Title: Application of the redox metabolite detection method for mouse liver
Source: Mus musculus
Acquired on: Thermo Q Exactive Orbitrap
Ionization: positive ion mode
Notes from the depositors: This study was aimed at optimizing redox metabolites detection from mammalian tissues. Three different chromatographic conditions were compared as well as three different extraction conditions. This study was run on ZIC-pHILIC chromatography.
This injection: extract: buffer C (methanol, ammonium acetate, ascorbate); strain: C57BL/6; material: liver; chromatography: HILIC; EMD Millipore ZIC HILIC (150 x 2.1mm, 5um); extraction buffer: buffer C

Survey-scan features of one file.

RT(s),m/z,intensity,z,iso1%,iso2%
854,358.980,4.2e4,-,-,-
854,438.378,3.6e4,-,-,-
854,150.027,2.9e4,-,-,-
856,144.982,3.1e5,-,-,-
856,933.345,1.4e5,-,-,-
856,755.804,1.0e5,-,-,-
856,779.790,6.7e4,-,-,-
856,247.178,6.6e4,-,-,-
856,268.163,5.5e4,-,-,-
856,415.042,5.1e4,-,-,-
857,835.152,8.2e4,-,-,-
857,835.365,6.9e4,-,-,-
857,74.099,3.6e4,-,-,-
857,123.117,3.0e4,-,-,-
857,756.041,2.9e4,-,-,-
857,222.112,2.9e4,-,-,-
857,208.191,2.7e4,-,-,-
857,220.925,2.5e4,-,-,-
859,705.138,6.4e4,-,-,-
859,933.166,5.4e4,-,-,-
859,159.138,2.7e4,-,-,-
859,186.185,2.5e4,-,-,-
860,835.415,1.2e5,-,-,-
860,933.462,1.2e5,-,-,-
860,934.638,8.7e4,-,-,-
860,705.304,5.7e4,-,-,-
860,115.112,2.9e4,-,-,-
862,348.070,3.2e5,-,-,-
862,184.073,3.1e5,-,-,-
862,319.150,3.1e5,-,-,-
862,104.107,2.0e5,-,-,-
862,137.046,1.9e5,-,-,-
862,144.102,1.2e5,-,-,-
862,148.060,9.2e4,-,-,-
862,138.055,8.5e4,-,-,-
862,158.118,8.0e4,-,-,-
862,835.203,6.9e4,-,-,-
862,218.186,6.9e4,-,-,-
862,721.587,6.9e4,-,-,-
862,881.435,6.0e4,-,-,-
862,90.055,5.6e4,-,-,-
862,84.044,3.5e4,-,-,-
862,545.460,3.2e4,-,-,-
862,168.123,3.0e4,-,-,-
862,380.241,2.6e4,-,-,-
863,793.392,1.0e5,-,-,-
863,834.991,4.6e4,-,-,-
863,769.151,3.4e4,-,-,-
863,219.983,3.0e4,-,-,-
863,107.070,2.9e4,-,-,-
865,933.403,1.3e5,-,-,-
865,769.057,3.5e4,-,-,-
866,793.494,1.2e5,-,-,-
866,881.715,6.5e4,-,-,-
866,120.972,3.9e4,-,-,-
866,257.967,2.6e4,-,-,-
868,933.697,8.0e4,-,-,-
868,933.756,6.4e4,-,-,-
868,74.098,6.0e4,-,-,-
868,758.220,3.4e4,-,-,-
868,238.898,2.8e4,-,-,-
868,225.196,2.6e4,-,-,-
869,255.097,1.6e5,-,-,-
869,881.658,7.0e4,-,-,-
869,755.566,5.3e4,-,-,-
871,933.581,9.3e4,-,-,-
872,364.121,3.1e5,-,-,-
872,162.112,3.0e5,-,-,-
872,204.123,2.8e5,-,-,-
872,258.110,2.2e5,-,-,-
872,132.077,2.1e5,-,-,-
872,147.076,2.0e5,-,-,-
872,130.050,1.9e5,-,-,-
872,319.150,1.2e5,-,-,-
872,323.145,1.0e5,-,-,-
872,208.118,1.0e5,-,-,-
872,137.046,1.0e5,-,-,-
872,348.070,1.0e5,-,-,-
872,126.022,6.9e4,-,-,-
872,183.102,3.0e4,-,-,-
872,201.087,2.5e4,-,-,-
874,933.638,8.6e4,-,-,-
874,755.710,7.3e4,-,-,-
874,239.932,3.6e4,-,-,-
874,353.120,2.7e4,-,-,-
875,793.596,1.1e5,-,-,-
875,316.188,3.3e4,-,-,-
875,403.305,2.9e4,-,-,-
875,794.489,2.7e4,-,-,-
877,793.843,6.7e4,-,-,-
877,421.321,2.8e4,-,-,-
877,252.123,2.7e4,-,-,-
878,933.520,4.8e4,-,-,-
878,135.081,2.5e4,-,-,-
878,177.091,2.4e4,-,-,-
881,178.131,2.4e4,-,-,-
883,204.123,3.0e5,-,-,-
883,162.113,2.7e5,-,-,-
883,364.121,2.4e5,-,-,-
883,309.129,2.2e5,-,-,-
883,258.110,1.4e5,-,-,-
883,319.150,1.3e5,-,-,-
883,132.077,1.2e5,-,-,-
883,158.118,3.8e4,-,-,-
883,82.014,3.5e4,-,-,-
883,157.170,2.7e4,-,-,-
884,835.417,3.3e4,-,-,-
884,238.898,3.0e4,-,-,-
887,755.757,6.5e4,-,-,-
887,755.850,6.3e4,-,-,-
889,755.805,5.4e4,-,-,-
889,148.060,3.9e4,-,-,-
889,173.165,2.5e4,-,-,-
893,185.154,3.0e4,-,-,-
893,212.986,2.5e4,-,-,-
895,364.121,1.5e5,-,-,-
895,309.129,1.3e5,-,-,-
895,319.150,1.1e5,-,-,-
896,162.929,1.0e5,-,-,-
896,229.235,3.2e4,-,-,-
896,142.086,2.5e4,-,-,-
898,220.925,2.9e4,-,-,-
901,139.018,1.5e5,-,-,-
901,721.495,6.0e4,-,-,-
901,220.920,2.5e4,-,-,-
902,793.595,4.0e4,-,-,-
902,482.405,3.1e4,-,-,-
902,280.105,2.5e4,-,-,-
904,793.494,4.8e4,-,-,-
904,881.658,4.6e4,-,-,-
904,448.290,3.0e4,-,-,-
904,444.331,2.6e4,-,-,-
904,580.322,2.5e4,-,-,-
905,171.959,2.5e4,-,-,-
905,125.107,2.4e4,-,-,-
910,252.163,4.5e4,-,-,-
910,240.096,3.9e4,-,-,-
910,186.912,3.4e4,-,-,-
910,220.133,2.7e4,-,-,-
911,793.395,6.0e4,-,-,-
911,178.123,2.8e4,-,-,-
911,435.300,2.7e4,-,-,-
911,244.190,2.6e4,-,-,-
911,211.169,2.5e4,-,-,-
913,933.698,3.2e4,-,-,-
913,358.980,3.0e4,-,-,-
913,322.295,2.7e4,-,-,-
914,147.169,3.0e4,-,-,-
914,114.055,2.8e4,-,-,-
914,84.044,2.6e4,-,-,-
916,169.086,2.6e4,-,-,-
917,132.077,9.0e4,-,-,-
917,258.110,7.6e4,-,-,-
917,116.053,3.2e4,-,-,-
917,535.265,2.9e4,-,-,-
917,214.180,2.8e4,-,-,-
917,107.070,2.8e4,-,-,-
917,148.025,2.8e4,-,-,-
917,109.101,2.5e4,-,-,-
917,123.080,2.5e4,-,-,-
919,364.121,1.7e5,-,-,-
919,162.113,1.4e5,-,-,-
919,309.129,1.1e5,-,-,-
919,189.135,1.0e5,-,-,-
920,421.321,2.4e4,-,-,-
922,180.044,3.0e4,-,-,-
923,96.957,6.9e4,-,-,-
925,153.127,2.6e4,-,-,-
927,260.912,2.6e4,-,-,-
930,684.201,3.6e4,-,-,-
930,664.462,3.3e4,-,-,-
930,580.322,3.0e4,-,-,-
931,157.122,2.8e4,-,-,-
933,252.123,2.6e4,-,-,-
934,287.221,3.1e4,-,-,-
936,327.116,3.5e4,-,-,-
940,232.154,2.5e4,-,-,-
943,238.898,2.7e4,-,-,-
945,444.332,2.5e4,-,-,-
948,309.129,5.0e4,-,-,-
948,839.365,3.3e4,-,-,-
948,218.895,3.0e4,-,-,-
949,416.373,2.8e4,-,-,-
952,139.018,1.5e5,-,-,-
954,178.123,3.4e4,-,-,-
954,125.038,2.8e4,-,-,-
954,218.186,2.4e4,-,-,-
955,353.120,3.4e4,-,-,-
957,260.912,2.4e4,-,-,-
961,685.202,2.6e4,-,-,-
961,535.265,2.5e4,-,-,-
964,252.159,3.1e4,-,-,-
967,839.438,3.1e4,-,-,-
967,211.952,3.1e4,-,-,-
967,185.117,2.9e4,-,-,-
967,186.185,2.8e4,-,-,-
967,201.087,2.7e4,-,-,-
969,421.321,2.7e4,-,-,-
970,123.080,2.5e4,-,-,-
970,131.086,2.4e4,-,-,-
